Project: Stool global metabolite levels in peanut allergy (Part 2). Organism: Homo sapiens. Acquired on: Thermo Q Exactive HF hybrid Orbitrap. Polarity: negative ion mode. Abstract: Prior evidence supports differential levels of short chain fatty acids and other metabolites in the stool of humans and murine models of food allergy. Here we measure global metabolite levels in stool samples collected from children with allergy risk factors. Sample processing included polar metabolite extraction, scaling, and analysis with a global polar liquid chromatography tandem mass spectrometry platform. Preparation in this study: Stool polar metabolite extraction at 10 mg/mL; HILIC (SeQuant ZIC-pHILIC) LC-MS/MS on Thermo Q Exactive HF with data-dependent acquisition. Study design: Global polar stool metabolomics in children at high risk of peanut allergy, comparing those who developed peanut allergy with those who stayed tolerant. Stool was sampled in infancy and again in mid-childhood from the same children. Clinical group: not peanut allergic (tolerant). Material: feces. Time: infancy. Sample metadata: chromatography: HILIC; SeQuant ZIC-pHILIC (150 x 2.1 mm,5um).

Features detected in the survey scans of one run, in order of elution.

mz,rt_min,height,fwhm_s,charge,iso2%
202.083,9.56,6.2e4,17,-,-
215.103,9.56,5.4e4,9,-,-
345.214,9.56,4.5e4,22,-,-
143.034,9.56,4.5e4,23,-,-
326.091,9.56,4.3e4,14,-,-
248.078,9.56,4.2e4,21,-,-
214.072,9.59,3.1e5,12,1,-
106.531,9.59,6.7e4,9,-,-
308.077,9.59,5.7e4,14,-,-
217.119,9.59,4.2e4,14,-,-
115.076,9.61,1.3e5,32,-,-
180.022,9.61,9.5e4,15,-,-
522.176,9.61,8.2e4,14,-,-
300.120,9.61,7.8e4,12,-,-
180.109,9.61,6.7e4,7,-,-
129.055,9.61,4.6e4,18,-,-
202.048,9.63,3.0e5,16,1,9
111.019,9.63,1.1e5,14,-,-
260.078,9.63,6.8e4,15,-,-
159.041,9.63,6.4e4,8,-,-
143.045,9.63,5.2e4,14,-,-
284.054,9.63,4.5e4,17,-,-
248.060,9.65,1.6e5,14,-,-
96.969,9.65,7.6e4,23,-,-
128.071,9.65,7.0e4,23,-,-
115.039,9.65,6.9e4,25,-,-
87.008,9.65,6.0e4,39,-,-
401.156,9.65,5.7e4,19,-,-
74.993,9.65,5.7e4,42,-,-
131.071,9.65,5.0e4,22,-,-
92.021,9.65,4.8e4,23,-,-
396.162,9.67,1.3e5,16,1,-
257.114,9.67,7.7e4,16,-,-
133.041,9.67,5.5e4,12,-,-
239.103,9.67,5.3e4,12,-,-
365.120,9.67,4.8e4,18,-,-
94.963,9.67,4.2e4,51,-,-
236.077,9.70,2.6e5,15,1,21
328.071,9.70,2.3e5,19,-,-
325.114,9.70,1.5e5,24,-,-
